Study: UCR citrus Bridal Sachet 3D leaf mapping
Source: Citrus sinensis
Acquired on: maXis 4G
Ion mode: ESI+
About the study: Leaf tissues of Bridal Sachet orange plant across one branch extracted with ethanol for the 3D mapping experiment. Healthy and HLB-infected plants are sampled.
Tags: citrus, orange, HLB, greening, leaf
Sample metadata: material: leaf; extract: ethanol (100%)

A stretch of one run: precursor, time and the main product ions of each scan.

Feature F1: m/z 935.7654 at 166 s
{"mz": 667.157, "int": 29}
{"mz": 630.176, "int": 68}
{"mz": 465.140, "int": 32}
{"mz": 449.148, "int": 25}
{"mz": 395.064, "int": 46}
{"mz": 377.055, "int": 23}
{"mz": 359.049, "int": 30}
{"mz": 303.088, "int": 100}
{"mz": 301.074, "int": 28}
{"mz": 153.016, "int": 25}

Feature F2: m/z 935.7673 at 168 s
{"mz": 667.202, "int": 14}
{"mz": 631.168, "int": 17}
{"mz": 610.185, "int": 13}
{"mz": 609.185, "int": 32}
{"mz": 465.142, "int": 12}
{"mz": 304.092, "int": 13}
{"mz": 303.087, "int": 67}
{"mz": 302.074, "int": 21}
{"mz": 301.069, "int": 100}
{"mz": 286.047, "int": 12}

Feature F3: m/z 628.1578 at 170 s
{"mz": 465.135, "int": 24}
{"mz": 359.271, "int": 21}
{"mz": 305.247, "int": 67}
{"mz": 304.094, "int": 26}
{"mz": 303.090, "int": 100}
{"mz": 301.071, "int": 66}
{"mz": 147.067, "int": 17}
{"mz": 123.113, "int": 32}
{"mz": 91.053, "int": 19}
{"mz": 85.025, "int": 26}

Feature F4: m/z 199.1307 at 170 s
{"mz": 199.129, "int": 100}
{"mz": 183.152, "int": 5}
{"mz": 181.121, "int": 4}
{"mz": 176.018, "int": 9}
{"mz": 163.108, "int": 8}
{"mz": 153.048, "int": 6}
{"mz": 146.957, "int": 8}
{"mz": 135.946, "int": 6}
{"mz": 128.949, "int": 6}
{"mz": 106.981, "int": 12}

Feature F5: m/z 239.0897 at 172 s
{"mz": 239.090, "int": 100}
{"mz": 231.976, "int": 4}
{"mz": 223.120, "int": 4}
{"mz": 206.069, "int": 5}
{"mz": 193.108, "int": 5}
{"mz": 159.969, "int": 4}
{"mz": 159.115, "int": 4}
{"mz": 156.032, "int": 8}
{"mz": 139.006, "int": 6}

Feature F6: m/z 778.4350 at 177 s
{"mz": 778.433, "int": 100}
{"mz": 750.436, "int": 5}
{"mz": 691.396, "int": 3}
{"mz": 520.263, "int": 3}
{"mz": 357.193, "int": 4}
{"mz": 333.898, "int": 3}
{"mz": 237.138, "int": 4}
{"mz": 207.059, "int": 5}
{"mz": 177.053, "int": 3}
{"mz": 167.070, "int": 3}

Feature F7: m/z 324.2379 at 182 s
{"mz": 310.229, "int": 20}
{"mz": 309.230, "int": 67}
{"mz": 307.213, "int": 19}
{"mz": 289.203, "int": 21}
{"mz": 177.111, "int": 14}
{"mz": 175.133, "int": 36}
{"mz": 133.083, "int": 55}
{"mz": 117.088, "int": 100}
{"mz": 115.072, "int": 26}
{"mz": 103.073, "int": 21}

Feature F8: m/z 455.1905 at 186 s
{"mz": 455.193, "int": 100}
{"mz": 453.208, "int": 7}
{"mz": 438.181, "int": 4}
{"mz": 383.139, "int": 4}
{"mz": 370.164, "int": 9}
{"mz": 369.155, "int": 70}
{"mz": 358.096, "int": 4}
{"mz": 351.139, "int": 6}
{"mz": 275.111, "int": 4}
{"mz": 201.154, "int": 4}

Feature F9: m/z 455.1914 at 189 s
{"mz": 455.194, "int": 100}
{"mz": 453.213, "int": 24}
{"mz": 450.284, "int": 15}
{"mz": 440.186, "int": 13}
{"mz": 370.148, "int": 15}
{"mz": 369.152, "int": 49}
{"mz": 343.119, "int": 23}
{"mz": 305.010, "int": 16}
{"mz": 283.153, "int": 16}
{"mz": 191.144, "int": 28}

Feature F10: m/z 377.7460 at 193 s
{"mz": 376.237, "int": 20}
{"mz": 375.234, "int": 100}
{"mz": 195.111, "int": 22}
{"mz": 177.110, "int": 26}
{"mz": 162.108, "int": 28}
{"mz": 151.085, "int": 21}
{"mz": 147.100, "int": 25}
{"mz": 133.082, "int": 34}
{"mz": 103.072, "int": 21}
{"mz": 89.055, "int": 24}

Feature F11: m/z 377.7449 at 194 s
{"mz": 375.243, "int": 23}
{"mz": 221.142, "int": 26}
{"mz": 177.110, "int": 45}
{"mz": 173.102, "int": 19}
{"mz": 147.097, "int": 51}
{"mz": 146.091, "int": 32}
{"mz": 133.083, "int": 67}
{"mz": 103.071, "int": 83}
{"mz": 102.067, "int": 23}
{"mz": 89.056, "int": 100}

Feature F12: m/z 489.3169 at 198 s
{"mz": 221.137, "int": 14}
{"mz": 209.194, "int": 12}
{"mz": 199.134, "int": 12}
{"mz": 199.052, "int": 11}
{"mz": 194.085, "int": 13}
{"mz": 177.114, "int": 14}
{"mz": 177.055, "int": 100}
{"mz": 149.058, "int": 12}
{"mz": 145.023, "int": 29}
{"mz": 144.077, "int": 20}

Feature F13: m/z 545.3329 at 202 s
{"mz": 545.330, "int": 100}
{"mz": 543.316, "int": 58}
{"mz": 383.130, "int": 7}
{"mz": 367.258, "int": 7}
{"mz": 365.275, "int": 19}
{"mz": 363.258, "int": 8}
{"mz": 235.169, "int": 8}
{"mz": 177.166, "int": 8}
{"mz": 143.069, "int": 7}
{"mz": 85.024, "int": 7}

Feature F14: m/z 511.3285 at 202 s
{"mz": 508.205, "int": 20}
{"mz": 337.052, "int": 30}
{"mz": 247.133, "int": 21}
{"mz": 221.142, "int": 23}
{"mz": 178.058, "int": 21}
{"mz": 177.117, "int": 42}
{"mz": 177.054, "int": 100}
{"mz": 166.091, "int": 26}
{"mz": 133.080, "int": 23}
{"mz": 127.031, "int": 20}

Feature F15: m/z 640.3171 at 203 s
{"mz": 637.178, "int": 11}
{"mz": 332.090, "int": 11}
{"mz": 331.082, "int": 47}
{"mz": 317.059, "int": 8}
{"mz": 316.055, "int": 16}
{"mz": 299.190, "int": 16}
{"mz": 282.179, "int": 26}
{"mz": 281.176, "int": 100}
{"mz": 250.088, "int": 8}
{"mz": 207.135, "int": 10}

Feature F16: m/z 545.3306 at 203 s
{"mz": 543.318, "int": 100}
{"mz": 543.282, "int": 34}
{"mz": 543.209, "int": 42}
{"mz": 367.254, "int": 34}
{"mz": 275.208, "int": 33}
{"mz": 249.013, "int": 33}
{"mz": 177.051, "int": 40}
{"mz": 175.036, "int": 34}
{"mz": 133.088, "int": 68}
{"mz": 131.088, "int": 41}

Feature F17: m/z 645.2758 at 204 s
{"mz": 645.278, "int": 100}
{"mz": 643.312, "int": 3}
{"mz": 643.235, "int": 2}
{"mz": 624.413, "int": 2}
{"mz": 483.225, "int": 10}
{"mz": 331.124, "int": 5}
{"mz": 283.185, "int": 2}
{"mz": 282.181, "int": 3}
{"mz": 281.175, "int": 5}
{"mz": 127.036, "int": 4}

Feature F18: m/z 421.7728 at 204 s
{"mz": 419.277, "int": 31}
{"mz": 221.141, "int": 30}
{"mz": 177.112, "int": 59}
{"mz": 155.106, "int": 35}
{"mz": 147.099, "int": 22}
{"mz": 136.086, "int": 21}
{"mz": 133.087, "int": 59}
{"mz": 105.029, "int": 30}
{"mz": 103.074, "int": 85}
{"mz": 89.055, "int": 100}

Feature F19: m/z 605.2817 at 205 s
{"mz": 605.285, "int": 21}
{"mz": 444.244, "int": 11}
{"mz": 443.234, "int": 40}
{"mz": 426.223, "int": 10}
{"mz": 407.204, "int": 20}
{"mz": 333.212, "int": 12}
{"mz": 307.263, "int": 16}
{"mz": 282.181, "int": 26}
{"mz": 281.173, "int": 100}
{"mz": 127.038, "int": 12}

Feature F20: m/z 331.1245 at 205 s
{"mz": 331.124, "int": 100}
{"mz": 312.093, "int": 13}
{"mz": 299.119, "int": 12}
{"mz": 297.062, "int": 11}
{"mz": 250.095, "int": 26}
{"mz": 233.038, "int": 12}
{"mz": 228.060, "int": 11}
{"mz": 189.005, "int": 12}
{"mz": 187.085, "int": 26}
{"mz": 90.050, "int": 11}

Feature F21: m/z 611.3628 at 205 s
{"mz": 345.298, "int": 19}
{"mz": 327.292, "int": 100}
{"mz": 309.278, "int": 39}
{"mz": 307.265, "int": 35}
{"mz": 303.085, "int": 20}
{"mz": 291.267, "int": 49}
{"mz": 165.126, "int": 26}
{"mz": 153.125, "int": 18}
{"mz": 123.117, "int": 25}
{"mz": 93.067, "int": 19}

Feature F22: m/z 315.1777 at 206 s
{"mz": 315.181, "int": 100}
{"mz": 313.117, "int": 11}
{"mz": 296.186, "int": 9}
{"mz": 253.000, "int": 9}
{"mz": 191.023, "int": 9}
{"mz": 177.058, "int": 12}
{"mz": 161.934, "int": 10}
{"mz": 124.989, "int": 9}
{"mz": 102.091, "int": 12}
{"mz": 93.071, "int": 11}

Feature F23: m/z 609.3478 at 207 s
{"mz": 607.269, "int": 22}
{"mz": 327.286, "int": 30}
{"mz": 325.275, "int": 26}
{"mz": 309.279, "int": 18}
{"mz": 308.265, "int": 21}
{"mz": 307.264, "int": 100}
{"mz": 291.268, "int": 20}
{"mz": 289.252, "int": 41}
{"mz": 165.128, "int": 16}
{"mz": 123.113, "int": 15}

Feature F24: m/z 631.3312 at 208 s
{"mz": 631.326, "int": 100}
{"mz": 629.315, "int": 42}
{"mz": 613.319, "int": 15}
{"mz": 587.349, "int": 26}
{"mz": 474.191, "int": 13}
{"mz": 334.053, "int": 14}
{"mz": 305.178, "int": 18}
{"mz": 289.063, "int": 14}
{"mz": 175.046, "int": 14}
{"mz": 149.096, "int": 18}

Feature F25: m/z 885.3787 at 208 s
{"mz": 885.383, "int": 100}
{"mz": 869.541, "int": 4}
{"mz": 385.176, "int": 5}
{"mz": 330.148, "int": 11}
{"mz": 312.139, "int": 5}
{"mz": 286.151, "int": 7}
{"mz": 261.123, "int": 7}
{"mz": 160.074, "int": 5}
{"mz": 157.096, "int": 5}
{"mz": 146.060, "int": 6}

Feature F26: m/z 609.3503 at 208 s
{"mz": 327.287, "int": 27}
{"mz": 325.276, "int": 28}
{"mz": 308.267, "int": 44}
{"mz": 307.267, "int": 100}
{"mz": 291.275, "int": 19}
{"mz": 289.251, "int": 45}
{"mz": 207.060, "int": 18}
{"mz": 165.129, "int": 21}
{"mz": 151.112, "int": 23}
{"mz": 109.101, "int": 19}

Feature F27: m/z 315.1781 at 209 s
{"mz": 315.179, "int": 100}
{"mz": 313.167, "int": 11}
{"mz": 284.110, "int": 7}
{"mz": 255.017, "int": 5}
{"mz": 229.059, "int": 6}
{"mz": 226.043, "int": 6}
{"mz": 181.126, "int": 5}
{"mz": 161.012, "int": 5}
{"mz": 153.084, "int": 6}
{"mz": 121.097, "int": 9}

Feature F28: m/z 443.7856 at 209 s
{"mz": 441.293, "int": 17}
{"mz": 309.192, "int": 15}
{"mz": 221.142, "int": 15}
{"mz": 177.112, "int": 100}
{"mz": 155.100, "int": 25}
{"mz": 147.102, "int": 52}
{"mz": 133.086, "int": 44}
{"mz": 117.091, "int": 15}
{"mz": 103.072, "int": 57}
{"mz": 89.057, "int": 43}

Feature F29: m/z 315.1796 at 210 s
{"mz": 315.180, "int": 100}
{"mz": 307.151, "int": 8}
{"mz": 299.187, "int": 7}
{"mz": 271.175, "int": 10}
{"mz": 269.147, "int": 8}
{"mz": 257.066, "int": 11}
{"mz": 209.135, "int": 8}
{"mz": 203.070, "int": 10}
{"mz": 177.012, "int": 8}
{"mz": 107.080, "int": 15}

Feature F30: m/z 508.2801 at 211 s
{"mz": 491.225, "int": 25}
{"mz": 487.259, "int": 16}
{"mz": 311.152, "int": 25}
{"mz": 187.113, "int": 16}
{"mz": 177.052, "int": 100}
{"mz": 167.108, "int": 55}
{"mz": 149.089, "int": 17}
{"mz": 145.029, "int": 19}
{"mz": 136.035, "int": 15}
{"mz": 121.088, "int": 20}

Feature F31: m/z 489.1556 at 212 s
{"mz": 489.156, "int": 57}
{"mz": 486.247, "int": 21}
{"mz": 481.162, "int": 29}
{"mz": 480.145, "int": 39}
{"mz": 395.060, "int": 14}
{"mz": 305.091, "int": 16}
{"mz": 242.080, "int": 31}
{"mz": 177.054, "int": 100}
{"mz": 149.094, "int": 21}
{"mz": 121.103, "int": 16}

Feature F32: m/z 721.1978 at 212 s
{"mz": 718.895, "int": 6}
{"mz": 439.177, "int": 5}
{"mz": 413.125, "int": 7}
{"mz": 340.058, "int": 5}
{"mz": 316.059, "int": 6}
{"mz": 208.069, "int": 22}
{"mz": 207.066, "int": 100}
{"mz": 179.068, "int": 6}
{"mz": 175.036, "int": 20}
{"mz": 147.047, "int": 11}

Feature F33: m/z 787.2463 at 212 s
{"mz": 641.193, "int": 13}
{"mz": 480.141, "int": 12}
{"mz": 479.137, "int": 29}
{"mz": 333.102, "int": 13}
{"mz": 312.099, "int": 19}
{"mz": 311.092, "int": 100}
{"mz": 283.103, "int": 15}
{"mz": 207.068, "int": 15}
{"mz": 153.018, "int": 28}
{"mz": 85.027, "int": 16}

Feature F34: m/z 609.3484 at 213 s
{"mz": 343.289, "int": 55}
{"mz": 325.276, "int": 49}
{"mz": 307.260, "int": 88}
{"mz": 303.093, "int": 33}
{"mz": 289.251, "int": 100}
{"mz": 177.057, "int": 25}
{"mz": 151.111, "int": 39}
{"mz": 137.132, "int": 24}
{"mz": 123.113, "int": 26}
{"mz": 95.084, "int": 29}

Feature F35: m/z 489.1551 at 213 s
{"mz": 443.505, "int": 13}
{"mz": 339.247, "int": 12}
{"mz": 177.053, "int": 100}
{"mz": 165.089, "int": 14}
{"mz": 160.125, "int": 12}
{"mz": 151.145, "int": 18}
{"mz": 145.024, "int": 21}
{"mz": 140.102, "int": 12}
{"mz": 133.084, "int": 15}
{"mz": 122.072, "int": 14}

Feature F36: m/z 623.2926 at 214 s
{"mz": 323.256, "int": 8}
{"mz": 305.246, "int": 5}
{"mz": 300.189, "int": 10}
{"mz": 299.185, "int": 29}
{"mz": 282.180, "int": 18}
{"mz": 281.176, "int": 100}
{"mz": 207.138, "int": 14}
{"mz": 171.117, "int": 4}
{"mz": 147.115, "int": 6}
{"mz": 85.023, "int": 5}

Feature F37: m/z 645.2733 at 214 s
{"mz": 645.278, "int": 100}
{"mz": 643.267, "int": 6}
{"mz": 642.757, "int": 4}
{"mz": 642.257, "int": 5}
{"mz": 483.223, "int": 19}
{"mz": 376.668, "int": 8}
{"mz": 282.172, "int": 4}
{"mz": 281.178, "int": 5}
{"mz": 255.111, "int": 4}
{"mz": 227.093, "int": 4}

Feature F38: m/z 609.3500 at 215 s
{"mz": 326.279, "int": 17}
{"mz": 325.272, "int": 21}
{"mz": 323.258, "int": 38}
{"mz": 308.265, "int": 16}
{"mz": 307.264, "int": 100}
{"mz": 305.249, "int": 61}
{"mz": 289.254, "int": 73}
{"mz": 139.109, "int": 20}
{"mz": 123.116, "int": 18}
{"mz": 121.101, "int": 16}

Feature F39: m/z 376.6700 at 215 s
{"mz": 376.670, "int": 100}
{"mz": 355.665, "int": 5}
{"mz": 355.157, "int": 8}
{"mz": 354.657, "int": 30}
{"mz": 341.150, "int": 4}
{"mz": 340.663, "int": 6}
{"mz": 331.655, "int": 5}
{"mz": 314.104, "int": 4}
{"mz": 284.131, "int": 3}
{"mz": 240.122, "int": 3}

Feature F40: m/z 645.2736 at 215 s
{"mz": 645.273, "int": 100}
{"mz": 643.312, "int": 10}
{"mz": 633.781, "int": 9}
{"mz": 561.301, "int": 8}
{"mz": 381.234, "int": 10}
{"mz": 331.121, "int": 9}
{"mz": 301.121, "int": 10}
{"mz": 285.125, "int": 8}
{"mz": 253.088, "int": 8}
{"mz": 191.095, "int": 9}

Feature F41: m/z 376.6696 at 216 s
{"mz": 376.671, "int": 100}
{"mz": 371.158, "int": 4}
{"mz": 355.158, "int": 17}
{"mz": 354.659, "int": 33}
{"mz": 345.654, "int": 5}
{"mz": 340.661, "int": 7}
{"mz": 292.123, "int": 5}
{"mz": 217.034, "int": 3}
{"mz": 194.079, "int": 3}
{"mz": 136.105, "int": 3}

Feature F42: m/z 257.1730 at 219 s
{"mz": 257.174, "int": 100}
{"mz": 241.995, "int": 5}
{"mz": 239.158, "int": 10}
{"mz": 235.158, "int": 10}
{"mz": 217.080, "int": 8}
{"mz": 199.077, "int": 11}
{"mz": 185.009, "int": 8}
{"mz": 158.995, "int": 9}
{"mz": 148.110, "int": 6}
{"mz": 128.021, "int": 12}

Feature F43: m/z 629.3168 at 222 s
{"mz": 629.318, "int": 100}
{"mz": 627.278, "int": 26}
{"mz": 585.333, "int": 20}
{"mz": 509.677, "int": 15}
{"mz": 431.172, "int": 15}
{"mz": 381.266, "int": 27}
{"mz": 323.036, "int": 15}
{"mz": 213.094, "int": 28}
{"mz": 175.157, "int": 15}
{"mz": 163.151, "int": 15}

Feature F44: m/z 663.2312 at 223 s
{"mz": 433.119, "int": 11}
{"mz": 361.099, "int": 20}
{"mz": 335.086, "int": 9}
{"mz": 217.049, "int": 12}
{"mz": 150.097, "int": 9}
{"mz": 149.095, "int": 100}
{"mz": 131.085, "int": 10}
{"mz": 122.103, "int": 10}
{"mz": 121.099, "int": 34}
{"mz": 93.068, "int": 20}

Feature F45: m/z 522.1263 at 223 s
{"mz": 522.125, "int": 46}
{"mz": 498.493, "int": 6}
{"mz": 439.155, "int": 8}
{"mz": 410.134, "int": 6}
{"mz": 275.079, "int": 15}
{"mz": 274.071, "int": 100}
{"mz": 231.051, "int": 6}
{"mz": 191.067, "int": 6}
{"mz": 177.051, "int": 9}
{"mz": 89.057, "int": 8}

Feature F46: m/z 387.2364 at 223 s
{"mz": 387.237, "int": 100}
{"mz": 379.105, "int": 1}
{"mz": 368.275, "int": 2}
{"mz": 367.270, "int": 1}
{"mz": 331.082, "int": 1}
{"mz": 300.101, "int": 1}
{"mz": 227.023, "int": 1}
{"mz": 175.077, "int": 1}
{"mz": 149.095, "int": 1}
{"mz": 121.097, "int": 1}

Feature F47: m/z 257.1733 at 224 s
{"mz": 257.173, "int": 100}
{"mz": 211.180, "int": 4}
{"mz": 185.009, "int": 3}
{"mz": 153.130, "int": 2}
{"mz": 149.014, "int": 3}
{"mz": 143.078, "int": 2}
{"mz": 101.056, "int": 4}

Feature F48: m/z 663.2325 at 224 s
{"mz": 362.091, "int": 9}
{"mz": 361.095, "int": 15}
{"mz": 353.088, "int": 20}
{"mz": 335.088, "int": 9}
{"mz": 219.068, "int": 10}
{"mz": 217.050, "int": 14}
{"mz": 177.053, "int": 8}
{"mz": 150.096, "int": 29}
{"mz": 149.095, "int": 100}
{"mz": 121.099, "int": 50}

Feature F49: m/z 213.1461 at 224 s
{"mz": 213.144, "int": 100}
{"mz": 196.830, "int": 4}
{"mz": 195.134, "int": 16}
{"mz": 185.095, "int": 6}
{"mz": 178.039, "int": 5}
{"mz": 147.061, "int": 4}
{"mz": 143.979, "int": 5}
{"mz": 95.082, "int": 6}
{"mz": 84.956, "int": 14}

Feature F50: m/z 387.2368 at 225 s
{"mz": 387.237, "int": 100}
{"mz": 385.281, "int": 1}
{"mz": 275.208, "int": 2}
{"mz": 269.135, "int": 2}
{"mz": 223.057, "int": 2}
{"mz": 179.030, "int": 1}
{"mz": 177.056, "int": 1}
{"mz": 158.084, "int": 1}
{"mz": 155.101, "int": 1}
{"mz": 83.081, "int": 1}

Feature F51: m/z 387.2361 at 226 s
{"mz": 387.237, "int": 100}
{"mz": 385.205, "int": 3}
{"mz": 384.374, "int": 2}
{"mz": 339.168, "int": 1}
{"mz": 311.050, "int": 2}
{"mz": 269.138, "int": 3}
{"mz": 229.141, "int": 2}
{"mz": 207.072, "int": 2}
{"mz": 127.150, "int": 2}
{"mz": 89.056, "int": 2}

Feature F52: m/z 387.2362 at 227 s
{"mz": 387.238, "int": 100}
{"mz": 385.208, "int": 6}
{"mz": 368.088, "int": 17}
{"mz": 358.185, "int": 5}
{"mz": 346.078, "int": 4}
{"mz": 329.202, "int": 4}
{"mz": 219.018, "int": 4}
{"mz": 177.053, "int": 4}
{"mz": 147.114, "int": 4}
{"mz": 81.065, "int": 6}

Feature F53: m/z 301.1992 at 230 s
{"mz": 301.201, "int": 100}
{"mz": 299.205, "int": 14}
{"mz": 297.140, "int": 8}
{"mz": 266.185, "int": 8}
{"mz": 234.152, "int": 9}
{"mz": 222.014, "int": 9}
{"mz": 207.101, "int": 8}
{"mz": 190.166, "int": 9}
{"mz": 178.062, "int": 9}
{"mz": 137.059, "int": 10}

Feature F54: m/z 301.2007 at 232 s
{"mz": 301.198, "int": 100}
{"mz": 283.140, "int": 15}
{"mz": 281.243, "int": 9}
{"mz": 279.098, "int": 9}
{"mz": 264.024, "int": 9}
{"mz": 216.992, "int": 8}
{"mz": 195.107, "int": 8}
{"mz": 135.120, "int": 8}
{"mz": 135.042, "int": 9}
{"mz": 107.082, "int": 11}

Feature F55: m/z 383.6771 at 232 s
{"mz": 383.677, "int": 100}
{"mz": 375.167, "int": 9}
{"mz": 374.673, "int": 12}
{"mz": 368.666, "int": 3}
{"mz": 354.676, "int": 3}
{"mz": 313.139, "int": 2}
{"mz": 296.110, "int": 2}
{"mz": 287.136, "int": 4}
{"mz": 239.134, "int": 2}
{"mz": 101.057, "int": 2}

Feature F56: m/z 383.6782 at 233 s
{"mz": 383.677, "int": 100}
{"mz": 375.167, "int": 3}
{"mz": 374.674, "int": 10}
{"mz": 370.178, "int": 3}
{"mz": 369.672, "int": 2}
{"mz": 369.175, "int": 3}
{"mz": 368.677, "int": 6}
{"mz": 360.673, "int": 4}
{"mz": 354.673, "int": 5}
{"mz": 313.138, "int": 3}

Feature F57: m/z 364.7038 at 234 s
{"mz": 339.172, "int": 18}
{"mz": 242.114, "int": 16}
{"mz": 227.114, "int": 11}
{"mz": 224.100, "int": 12}
{"mz": 193.102, "int": 12}
{"mz": 185.092, "int": 14}
{"mz": 170.028, "int": 12}
{"mz": 167.082, "int": 24}
{"mz": 143.037, "int": 13}
{"mz": 86.093, "int": 100}

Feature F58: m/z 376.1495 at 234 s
{"mz": 376.149, "int": 100}
{"mz": 362.150, "int": 7}
{"mz": 353.686, "int": 4}
{"mz": 333.804, "int": 4}
{"mz": 321.133, "int": 5}
{"mz": 255.068, "int": 5}
{"mz": 179.095, "int": 7}
{"mz": 172.014, "int": 5}
{"mz": 170.065, "int": 10}
{"mz": 130.062, "int": 23}

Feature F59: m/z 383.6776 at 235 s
{"mz": 383.678, "int": 100}
{"mz": 375.226, "int": 2}
{"mz": 375.170, "int": 4}
{"mz": 374.670, "int": 14}
{"mz": 369.683, "int": 4}
{"mz": 368.672, "int": 10}
{"mz": 361.177, "int": 2}
{"mz": 360.668, "int": 3}
{"mz": 213.074, "int": 2}
{"mz": 130.063, "int": 5}

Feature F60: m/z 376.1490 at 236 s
{"mz": 376.150, "int": 100}
{"mz": 307.116, "int": 4}
{"mz": 237.068, "int": 4}
{"mz": 223.085, "int": 4}
{"mz": 211.027, "int": 5}
{"mz": 209.062, "int": 4}
{"mz": 185.980, "int": 4}
{"mz": 170.056, "int": 6}
{"mz": 131.063, "int": 10}
{"mz": 130.063, "int": 16}
